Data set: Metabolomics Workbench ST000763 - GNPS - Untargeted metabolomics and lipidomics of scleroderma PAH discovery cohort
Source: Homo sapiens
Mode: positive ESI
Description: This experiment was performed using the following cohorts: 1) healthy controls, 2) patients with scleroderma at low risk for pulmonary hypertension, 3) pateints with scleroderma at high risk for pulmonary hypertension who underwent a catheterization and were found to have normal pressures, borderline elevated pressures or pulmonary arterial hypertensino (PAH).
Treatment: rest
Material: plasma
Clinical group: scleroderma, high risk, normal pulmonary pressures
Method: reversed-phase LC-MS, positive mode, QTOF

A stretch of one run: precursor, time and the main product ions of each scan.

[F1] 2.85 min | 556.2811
strong (>30%): 539.2555
medium (5-30%): 159.0809 231.0766 483.1920 556.2764
weak (<5%): 175.0166 373.1016

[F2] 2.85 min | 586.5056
strong (>30%): 279.2330 541.2593 551.4600 569.4734 586.5048
medium (5-30%): 119.0841 137.1313 159.0863 261.2165 281.2415 297.2414 487.4442 505.4639 533.4588 541.3745 551.4818 569.3819 569.5050

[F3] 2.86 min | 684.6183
strong (>30%): 88.1135 684.6130
medium (5-30%): 621.4442
weak (<5%): 59.0674 100.1136 294.2141 599.4564 599.4865 624.3174

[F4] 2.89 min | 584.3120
strong (>30%): 539.2554 584.3107
medium (5-30%): 159.0803 175.0133 231.0781 483.1885 549.4521 567.4589
weak (<5%): 219.1709 251.2010 253.1206 483.2076 503.4389

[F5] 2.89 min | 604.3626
strong (>30%): 604.3625
medium (5-30%): 74.0986 531.2720 544.3793
weak (<5%): 59.0644 88.1147 111.0452 119.0857 197.1286 263.1255 307.1139 323.2702 324.2805 413.2652 435.1736 587.2994 587.3198 587.3435

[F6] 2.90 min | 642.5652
strong (>30%): 642.5663
medium (5-30%): 263.2379 281.2463 299.2502 317.2697
weak (<5%): 165.1256 179.1806 193.1565 245.2288 279.2373 361.2392 362.2270 362.3293 579.4822 579.5029 597.5038 607.5275 625.5087

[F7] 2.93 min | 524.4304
strong (>30%): 184.0725 506.3561
medium (5-30%): 104.1087 341.2933 471.4077 488.4281 489.3813 489.4221 506.4305 507.4196 507.4479 522.7188 524.4227
weak (<5%): 58.0699 373.2379 436.3272 470.4127 506.4139

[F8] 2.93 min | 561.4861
strong (>30%): 561.4837
medium (5-30%): 525.4686 543.4739
weak (<5%): 249.2238 279.2432 307.2596 321.2746 329.2507 387.3496 403.3563 405.3657 501.3252 525.4532 543.4483 543.4977 544.2695 544.4045 544.4638

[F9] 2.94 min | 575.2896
strong (>30%): 433.1507
medium (5-30%): 223.0511 279.1064 321.0307 335.1766 377.0933 521.4288 531.2700 539.4436 557.4553 557.4822
weak (<5%): 271.2081 515.3306

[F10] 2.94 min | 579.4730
strong (>30%): 534.2863 561.4858
medium (5-30%): 59.0635 119.0858 120.0871 279.2337 307.2576 400.2105 413.1793 525.4604 533.2719 543.4756
weak (<5%): 185.1155 371.2901 414.1840 435.3740 478.1909 547.4022

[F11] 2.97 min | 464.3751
strong (>30%): 74.0979 464.3789
medium (5-30%): 404.2485 447.1043
weak (<5%): 133.0873 243.1786 337.1732 429.3082 431.0779

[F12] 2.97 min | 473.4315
strong (>30%): 88.1136 413.2682 473.4326
medium (5-30%): 59.0634 301.1428 414.2644 415.2769 420.3804
weak (<5%): 456.4142

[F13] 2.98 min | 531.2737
strong (>30%): 119.0857 531.2740
medium (5-30%): 133.0649 263.1282 397.2010 411.1806
weak (<5%): 235.1472 243.1015 307.1183

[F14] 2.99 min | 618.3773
strong (>30%): 88.1133 618.3761
medium (5-30%): 531.2735 573.3271
weak (<5%): 88.0755 119.0850 161.1319 263.1316 435.1814 558.3541

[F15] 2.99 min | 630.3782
strong (>30%): 531.2717 630.3784
medium (5-30%): 100.1133 119.0858 397.2003
weak (<5%): 133.0646 263.1285 307.1215 411.1802

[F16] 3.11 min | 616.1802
strong (>30%): 616.1730
medium (5-30%): 557.1627 599.5192
weak (<5%): 245.2254 263.2348 281.2469 282.2503 283.2515 299.2535 317.2715 318.2776 496.1875 498.1616 498.2926 539.2875 563.4814 580.5010 581.5081

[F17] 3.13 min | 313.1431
strong (>30%): 91.0565 149.0231 205.0892
medium (5-30%): 271.1619
weak (<5%): 121.0285 212.1278

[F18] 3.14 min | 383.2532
strong (>30%): 323.2256 383.2561

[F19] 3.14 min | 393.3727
strong (>30%): 149.0227 150.0270 151.0279
medium (5-30%): 71.0878 167.0315 168.0394 169.0388 280.1607 281.1659 351.3131 352.3132
weak (<5%): 113.1323 114.1373

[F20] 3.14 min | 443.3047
strong (>30%): 323.2259
medium (5-30%): 309.2100 383.2483
weak (<5%): 341.2345 383.2796

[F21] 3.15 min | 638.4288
strong (>30%): 638.4296
medium (5-30%): 59.0636 621.3079
weak (<5%): 184.0729 294.2030 419.2273 509.1828 526.1721 565.2280 575.4411 578.3827 581.2435 582.2490 585.4416 593.3420 593.3566 603.4995 621.5048

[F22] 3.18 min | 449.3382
strong (>30%): 59.0628 449.3363
medium (5-30%): 367.2791 389.2580
weak (<5%): 104.9931 315.2307 432.3407

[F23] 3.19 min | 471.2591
strong (>30%): 328.2927 413.2698 471.2592
medium (5-30%): 301.1417 327.2856 436.2860 454.2136 454.3067
weak (<5%): 370.1272 436.3860

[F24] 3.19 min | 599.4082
strong (>30%): 219.1748 220.1780 221.1808
medium (5-30%): 582.3776
weak (<5%): 546.4990 581.4560

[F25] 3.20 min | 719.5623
strong (>30%): 413.2676
medium (5-30%): 184.0726 329.2432 659.2982 675.4999
weak (<5%): 391.2868 659.2717

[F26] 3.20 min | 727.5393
strong (>30%): 607.4980 667.5168
medium (5-30%): 309.2117 323.2262 383.2513 443.2671 727.5359

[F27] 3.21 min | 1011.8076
strong (>30%): 621.4428 621.4956 667.5176 727.4460 951.7104 1011.8024
medium (5-30%): 619.4707 619.5189 620.4828 620.5042 621.4684 667.4565 726.4574 727.5339 938.7015 951.5988 951.6474 951.7370

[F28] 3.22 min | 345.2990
strong (>30%): 327.2901 328.0807 345.3005
medium (5-30%): 57.0722 71.0890 98.9846 153.0641 181.0167 216.0375 253.2544 262.1190 262.9838 271.2631 328.0111 328.1966
weak (<5%): 95.0852 244.1596 262.1530

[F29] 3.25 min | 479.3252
strong (>30%): 88.1132 479.3256
medium (5-30%): 59.0634 89.1164

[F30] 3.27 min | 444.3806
strong (>30%): 444.3783
medium (5-30%): 59.0631 324.2296 399.2530 427.3055
weak (<5%): 88.1137 185.1158 299.1602 310.2034 315.1756 323.2194 363.2941 363.3271 377.3119 381.3700 384.2816 409.3687 427.3774

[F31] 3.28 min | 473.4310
strong (>30%): 413.2658
medium (5-30%): 59.0632 88.1129 473.4282
weak (<5%): 301.1398 414.2659 415.2674

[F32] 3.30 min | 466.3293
strong (>30%): 466.3311
medium (5-30%): 74.0997 406.2309 449.1297
weak (<5%): 75.1079 88.1172 169.0273 343.0016 379.2459 379.3022 421.2841 431.0844 431.3481

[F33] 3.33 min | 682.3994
strong (>30%): 637.3405
medium (5-30%): 353.1890 581.2797
weak (<5%): 59.0630 665.3407

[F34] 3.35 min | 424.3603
strong (>30%): 239.1423 239.1546 323.2235 407.3371 424.3642
medium (5-30%): 89.0690 95.0885 133.0774 133.0839 149.0222 177.1116 195.1382 208.1702 337.2195 364.2054 364.2210 389.3505 407.3086

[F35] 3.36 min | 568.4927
strong (>30%): 497.4368 515.4452 533.4543 551.4638 568.4894
medium (5-30%): 279.2289 415.3590 479.4190 487.4487
weak (<5%): 121.1021 265.2221 319.2684 399.3564 417.3803 473.4266 523.4479

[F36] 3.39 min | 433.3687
strong (>30%): 415.3525 416.2165 433.3679
medium (5-30%): 88.1115 119.0844 135.0782 350.2138 377.1009 416.1903 416.2608
weak (<5%): 81.0688

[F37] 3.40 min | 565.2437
strong (>30%): 565.2447
medium (5-30%): 223.0539 279.1126 453.1289 505.2794 509.1829
weak (<5%): 57.0773 215.1434 271.2088 297.1207 321.0282 335.1786 377.0880 397.0728 453.0959 509.2269 521.2004 547.5032

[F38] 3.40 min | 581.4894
strong (>30%): 581.4835
medium (5-30%): 59.0630 527.4698 545.4974 563.5111
weak (<5%): 59.0715 119.0828 149.0991 275.1954 459.3195 461.3165 494.3016 508.1653 519.3251 521.3905 528.4512 546.4850 563.4749

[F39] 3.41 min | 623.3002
strong (>30%): 623.3018
medium (5-30%): 59.0633
weak (<5%): 560.4639 560.4741 563.2214 578.4811 578.5066 606.4959 621.3145

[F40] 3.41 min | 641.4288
strong (>30%): 219.1755 361.2384
medium (5-30%): 111.0942 250.1827 251.1804 308.2640 343.2219 413.2661 582.3882 583.4140 606.5090 624.3895
weak (<5%): 88.1145 325.2628 581.2477 588.4908 623.4288 623.4487

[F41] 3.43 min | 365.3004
strong (>30%): 365.3052
medium (5-30%): 282.1184 282.2263 333.2827 348.1932
weak (<5%): 59.0660 180.0814 181.0904 194.0990 222.0839 236.1396 240.1330 262.1265 264.1699 264.2089 266.1695 281.1970 323.2217

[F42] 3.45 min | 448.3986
strong (>30%): 431.3378
medium (5-30%): 111.0445 126.0223 129.0548 150.0275 156.1347 347.2024 365.2297 385.3369 413.3170 413.3372 430.3585 430.3849
weak (<5%): 81.0361 88.1142 127.0893 252.1325

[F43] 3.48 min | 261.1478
strong (>30%): 98.9768 140.0026 158.9982 159.0342
medium (5-30%): 54.9876 88.1184 99.9802 141.0049 141.0403 143.0548 159.9993 160.0362 191.0864 200.0637 201.0634 201.1008 219.0867 219.1222

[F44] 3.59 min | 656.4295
strong (>30%): 639.3082 656.4286
medium (5-30%): 88.1104 266.1713 413.2642 583.2440 596.4055 600.2503 639.4269
weak (<5%): 317.1750 372.1713 591.3867 593.3953 596.3176 598.4214 638.2955 639.2587 639.5021

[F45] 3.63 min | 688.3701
strong (>30%): 431.2316 551.2771 625.4203 671.3422 688.3645
medium (5-30%): 105.0682 245.1033 285.1621 285.1774 391.2867 395.1999 411.2006 413.2145 503.2961 511.2592 549.2653 652.4106 671.5293

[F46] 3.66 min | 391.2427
strong (>30%): 149.0235
medium (5-30%): 167.0343 279.1596
weak (<5%): 71.0877

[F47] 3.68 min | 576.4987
strong (>30%): 279.2319 559.4693 576.4947
medium (5-30%): 523.4518 541.4609
weak (<5%): 305.2454 531.2724

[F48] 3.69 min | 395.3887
strong (>30%): 350.3442 377.3813 395.3843
medium (5-30%): 55.0564 97.1034 109.1005 123.1142 135.1184 137.1325 150.0280 151.0324 167.1455 294.1804 311.2916 335.3020 350.3256 359.3709 377.3342

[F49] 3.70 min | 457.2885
strong (>30%): 285.1708 337.2434 345.1630 397.2921 401.2206 457.2878
medium (5-30%): 59.0623 88.1129 155.0338 173.0440 303.2179 397.0857 397.2137
weak (<5%): 57.0802 370.2132

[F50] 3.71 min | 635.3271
strong (>30%): 635.3280
medium (5-30%): 361.0953 467.1393 523.2034 579.2621
weak (<5%): 59.0618 89.0631 163.1178 219.1752 223.0522 279.1093 361.0818 411.0724 467.1083 531.2909 579.2350 599.4276 603.4618

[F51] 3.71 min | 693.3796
strong (>30%): 693.3760
medium (5-30%): 59.0626 633.1719 633.4251
weak (<5%): 414.2665 573.2872 633.3104 633.4480 635.3224 649.4254

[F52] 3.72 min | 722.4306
strong (>30%): 722.4259
medium (5-30%): 88.1127 184.0714 413.2672 618.1960 623.3901 705.2177
weak (<5%): 143.1561 149.0194 313.1389 332.1581 607.4470 607.5252 617.1647 662.3531 662.4282 686.3259 705.2346

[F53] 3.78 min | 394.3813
strong (>30%): 59.0631 149.0232 150.0263 151.0279 152.0290 394.3755
medium (5-30%): 57.0753 88.1122 133.0833 167.0347 168.0336 169.0385 170.0411 195.1205 282.1628 311.1285 311.1715 377.3250

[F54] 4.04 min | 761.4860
strong (>30%): 219.1744 761.4831
medium (5-30%): 744.4537
weak (<5%): 179.1065 688.3929

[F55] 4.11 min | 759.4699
strong (>30%): 184.0735 219.1744 524.2757 655.3900 699.3900
medium (5-30%): 143.1534 185.0762 233.1904 306.1089 369.1895 371.3181 372.3196 413.2725 468.2300 696.4370 699.2512 699.3565 742.4629

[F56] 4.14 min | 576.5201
strong (>30%): 279.2313 559.4710
medium (5-30%): 541.4644
weak (<5%): 375.3252 447.3464 523.4501

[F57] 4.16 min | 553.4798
strong (>30%): 433.2615 489.4748 500.4579 517.4547
medium (5-30%): 217.1942 255.2367 386.2777 489.4536 493.2315 493.2691 499.4371 499.4504 517.4789 518.4619 535.4617 536.4919
weak (<5%): 88.1116 377.3519

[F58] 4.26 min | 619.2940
strong (>30%): 619.2928
medium (5-30%): 563.2365 589.2958
weak (<5%): 59.0624 88.1132 117.0095 321.2387 339.2410 361.1627 417.2169 507.1574 533.2301 551.1645 559.2041 559.3895 575.2278 589.2730 601.4499

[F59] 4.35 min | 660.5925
strong (>30%): 270.3156
medium (5-30%): 600.4377 660.5897

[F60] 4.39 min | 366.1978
strong (>30%): 88.1146 279.0924 366.2008
medium (5-30%): 181.0598 201.0454 223.1083 265.1372 279.1782 283.1291 324.1932 349.2942
weak (<5%): 196.1486 239.1377 282.1885

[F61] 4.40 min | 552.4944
strong (>30%): 499.4486 517.4546 535.4605
medium (5-30%): 88.1126 133.0849 159.0770 173.1254 235.2013 356.2415 385.2728 419.3803 465.2865 475.3013 489.4800 492.2819 492.3123 499.4607 535.4923

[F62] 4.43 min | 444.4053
strong (>30%): 444.4018
medium (5-30%): 185.1153 311.2943 315.1817 382.3054 399.2501 427.3148 427.3666
weak (<5%): 57.0717 88.1098 174.1461 359.1656 362.3334 382.3237 409.3648 409.4048 427.2995 427.3817

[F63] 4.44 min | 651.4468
strong (>30%): 184.0740 198.0858 219.1754 261.1104 413.2745 416.2652 606.3262
medium (5-30%): 184.0617 185.0806 220.0837 313.1373 314.1484 314.2835 591.4167 605.3848 606.2854 606.3600 634.3842

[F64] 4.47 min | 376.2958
strong (>30%): 376.2940
medium (5-30%): 341.3041 359.3176 374.2759
weak (<5%): 84.0828 88.1136 149.1337 249.1689 293.1991 358.3337 372.2547

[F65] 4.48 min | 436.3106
strong (>30%): 149.0230 391.2836
medium (5-30%): 167.0335 261.1477 279.1590 376.2866 419.1648 419.3167
weak (<5%): 71.0874 113.1328 374.2769

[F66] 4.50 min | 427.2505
strong (>30%): 427.2500
medium (5-30%): 164.9858 179.0009 247.0646
weak (<5%): 88.1118 89.1145 157.0984 180.9784 194.9955 261.0756 263.0401 329.1435 340.2156 344.9964 410.4135

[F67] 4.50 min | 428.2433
strong (>30%): 88.1137 102.1294 164.9852 165.9845 179.0000 180.0025 411.3848
medium (5-30%): 102.1395 247.0696 248.0634 324.0072 330.1525 411.4177
weak (<5%): 67.0593

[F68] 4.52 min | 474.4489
strong (>30%): 418.1635
medium (5-30%): 147.0204 362.1010 417.1596
weak (<5%): 148.0240 165.0312 210.9912 229.0034 361.0969

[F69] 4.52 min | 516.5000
strong (>30%): 88.1134 516.4976
medium (5-30%): 369.3473 433.3967
weak (<5%): 100.1156 126.1050 327.2552 394.1707 414.2683 481.4257 499.4034 514.8533

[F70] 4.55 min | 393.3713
strong (>30%): 149.0231 150.0267 151.0292
medium (5-30%): 109.1014 167.0333 168.0372 169.0382 280.1630 281.1649 393.3735
weak (<5%): 71.0866

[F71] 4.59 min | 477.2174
strong (>30%): 335.1770 361.0965 417.1606
medium (5-30%): 215.1442 223.0509 243.1762 271.2066 279.1152 305.0344 477.2189
weak (<5%): 213.1648

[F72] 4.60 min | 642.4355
strong (>30%): 625.3206
medium (5-30%): 505.3487 512.1976 513.1982 568.2568 569.2589 625.4093 642.4414
weak (<5%): 385.2955 621.3079 624.3129

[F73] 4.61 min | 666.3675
strong (>30%): 621.3102 666.3681
medium (5-30%): 509.1859 565.2479
weak (<5%): 453.1209

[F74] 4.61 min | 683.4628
strong (>30%): 623.3171
medium (5-30%): 510.1878 511.1911 566.2538 567.2527 622.3137
weak (<5%): 454.1252 455.1235 509.1846 621.3082
